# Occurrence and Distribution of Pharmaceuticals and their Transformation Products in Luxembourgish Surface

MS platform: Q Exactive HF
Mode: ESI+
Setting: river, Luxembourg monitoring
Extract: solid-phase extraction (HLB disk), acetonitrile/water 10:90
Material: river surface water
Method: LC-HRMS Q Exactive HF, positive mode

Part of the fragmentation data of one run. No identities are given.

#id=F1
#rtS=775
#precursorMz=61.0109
(61.0109,100)
(61.0399,42)
(61.0650,91)
(61.0843,17)

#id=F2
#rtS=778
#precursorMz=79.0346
(61.0108,34)
(62.0187,8)
(62.9901,4)
(63.9979,100)

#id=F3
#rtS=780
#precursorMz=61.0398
(61.0109,100)
(61.0399,45)
(61.0650,89)
(61.0844,17)

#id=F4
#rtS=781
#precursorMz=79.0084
(61.0108,34)
(62.0187,8)
(62.9901,4)
(63.9979,100)

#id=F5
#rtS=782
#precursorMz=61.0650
(61.0109,99)
(61.0399,47)
(61.0650,100)
(61.0843,18)

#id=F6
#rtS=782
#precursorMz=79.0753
(61.0109,35)
(62.0187,8)
(62.9901,3)
(63.9979,100)

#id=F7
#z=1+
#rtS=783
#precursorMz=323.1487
(203.1068,24)
(217.1227,23)
(231.1015,26)
(241.1223,23)
(245.1180,22)
(259.0964,20)
(259.1327,35)
(263.1282,21)
(277.1070,31)
(277.1426,29)
(287.1272,24)
(305.0987,19)
(305.1363,41)
(323.1468,100)

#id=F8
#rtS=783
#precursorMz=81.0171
(63.0066,21)
(64.0144,5)
(64.9859,2)
(65.9937,58)
(79.0543,2)
(81.0171,100)

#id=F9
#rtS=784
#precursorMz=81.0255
(63.0066,36)
(64.0144,9)
(64.9859,3)
(65.9937,100)
(79.0543,4)

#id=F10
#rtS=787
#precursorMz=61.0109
(61.0109,97)
(61.0399,43)
(61.0650,100)
(61.0843,18)

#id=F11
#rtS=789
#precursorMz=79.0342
(61.0108,34)
(62.0187,8)
(62.9901,4)
(63.9979,100)

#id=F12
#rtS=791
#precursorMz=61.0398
(61.0109,100)
(61.0399,46)
(61.0650,98)
(61.0844,16)

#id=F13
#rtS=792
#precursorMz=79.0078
(61.0109,34)
(62.0187,8)
(62.9901,4)
(63.9979,100)

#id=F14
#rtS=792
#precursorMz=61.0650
(61.0109,81)
(61.0399,38)
(61.0650,100)
(61.0844,15)

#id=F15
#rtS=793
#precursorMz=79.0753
(61.0109,35)
(62.0187,8)
(62.9901,4)
(63.9979,100)

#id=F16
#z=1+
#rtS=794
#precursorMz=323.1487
(203.1070,23)
(217.0867,22)
(217.1226,25)
(231.1019,24)
(231.1383,30)
(245.1172,25)
(259.0968,22)
(259.1331,41)
(263.1277,20)
(277.1079,26)
(277.1439,32)
(305.1004,21)
(305.1370,36)
(323.1464,100)

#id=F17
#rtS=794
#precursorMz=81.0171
(63.0067,21)
(64.0145,5)
(64.9859,2)
(65.9937,59)
(79.0544,2)
(81.0172,100)

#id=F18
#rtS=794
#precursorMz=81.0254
(63.0067,35)
(64.0145,9)
(64.9859,4)
(65.9937,100)
(79.0543,4)

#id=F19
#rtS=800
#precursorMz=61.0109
(61.0109,93)
(61.0399,43)
(61.0650,100)
(61.0843,15)

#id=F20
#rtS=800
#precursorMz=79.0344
(61.0108,35)
(62.0186,8)
(62.9901,3)
(63.9979,100)

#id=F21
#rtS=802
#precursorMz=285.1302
(183.1170,2)
(197.0966,3)
(197.1323,3)
(211.1120,3)
(213.1100,35)
(224.1651,3)
(225.0914,3)
(225.1275,3)
(239.1064,5)
(239.1431,5)
(257.1166,3)
(267.1006,3)
(267.1381,3)
(285.1311,100)

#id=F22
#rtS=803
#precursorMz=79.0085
(61.0108,35)
(62.0186,8)
(62.9901,4)
(63.9979,100)

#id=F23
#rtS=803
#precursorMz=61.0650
(61.0109,83)
(61.0399,40)
(61.0650,100)
(61.0843,16)

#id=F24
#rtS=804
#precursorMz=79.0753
(61.0108,34)
(62.0187,8)
(62.9901,3)
(63.9979,100)

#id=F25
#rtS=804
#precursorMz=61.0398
(61.0109,100)
(61.0399,44)
(61.0650,94)
(61.0843,15)

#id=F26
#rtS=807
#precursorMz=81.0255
(63.0066,36)
(64.0144,8)
(64.9859,4)
(65.9937,100)
(79.0543,4)

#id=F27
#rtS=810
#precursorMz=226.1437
(72.0446,33)
(83.0857,16)
(91.0544,50)
(95.0859,27)
(121.1011,17)
(135.1172,45)
(145.1013,17)
(163.1120,100)
(181.1229,34)
(194.1181,35)
(198.0910,15)
(208.1334,18)
(209.1182,19)
(226.1427,70)

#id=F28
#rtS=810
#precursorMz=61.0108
(61.0109,78)
(61.0399,38)
(61.0650,100)
(61.0844,14)

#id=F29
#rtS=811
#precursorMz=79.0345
(61.0109,35)
(62.0187,8)
(62.9901,4)
(63.9979,100)

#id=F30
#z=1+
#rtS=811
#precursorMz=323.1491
(187.1119,21)
(199.1122,21)
(203.1070,24)
(217.1227,36)
(231.1021,26)
(231.1380,28)
(245.1174,24)
(259.1331,49)
(263.1278,26)
(277.1069,34)
(277.1433,25)
(287.1278,26)
(305.1360,40)
(323.1467,100)
